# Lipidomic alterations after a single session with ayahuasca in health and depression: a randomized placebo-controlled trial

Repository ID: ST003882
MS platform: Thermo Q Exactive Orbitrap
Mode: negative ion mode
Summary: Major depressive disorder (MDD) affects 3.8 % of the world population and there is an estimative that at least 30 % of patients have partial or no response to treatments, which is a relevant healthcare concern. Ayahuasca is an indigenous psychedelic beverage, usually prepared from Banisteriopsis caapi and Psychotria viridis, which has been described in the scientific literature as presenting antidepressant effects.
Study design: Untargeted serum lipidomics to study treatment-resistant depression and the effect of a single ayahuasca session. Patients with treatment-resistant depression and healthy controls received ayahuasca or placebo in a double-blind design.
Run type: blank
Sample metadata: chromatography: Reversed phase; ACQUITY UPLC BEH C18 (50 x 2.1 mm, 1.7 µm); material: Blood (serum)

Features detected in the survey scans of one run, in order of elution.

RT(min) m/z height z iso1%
3.68 146.9599 2.0e5 - -
3.68 128.0046 6.7e4 - -
3.69 300.9120 7.3e4 - -
3.69 130.9572 6.6e4 - -
3.69 355.0104 6.3e4 - -
3.70 268.9423 9.4e4 - -
3.70 243.9531 7.7e4 - -
3.70 243.1602 7.4e4 - -
3.70 529.8518 7.0e4 - -
3.71 229.1079 7.2e4 - -
3.71 251.1484 7.0e4 - -
3.73 393.9041 2.4e5 - -
3.73 217.0894 1.2e5 - -
3.73 255.9606 1.2e5 - -
3.73 141.0266 7.0e4 - -
3.73 194.9280 6.5e4 - -
3.73 253.1444 6.5e4 - -
3.74 141.0612 1.6e5 - -
3.74 444.8636 1.1e5 - -
3.74 130.0954 7.1e4 - -
3.74 122.0248 6.6e4 - -
3.75 389.1815 6.2e4 - -
3.76 147.0130 9.1e4 - -
3.76 335.8963 7.8e4 - -
3.76 257.1031 7.2e4 - -
3.76 225.1494 6.4e4 - -
3.76 147.9466 6.2e4 - -
3.78 249.1496 6.5e4 - -
3.78 144.0277 6.4e4 - -
3.79 290.9060 1.2e5 - -
3.79 139.0231 8.1e4 - -
3.79 259.1188 6.7e4 - -
3.80 336.8937 1.6e5 - -
3.80 418.9129 1.5e5 - -
3.80 256.9580 8.1e4 - -
3.80 273.1344 8.1e4 - -
3.80 141.0071 7.8e4 - -
3.80 294.9427 7.4e4 - -
3.80 274.9621 6.3e4 - -
3.81 125.9000 1.8e5 - -
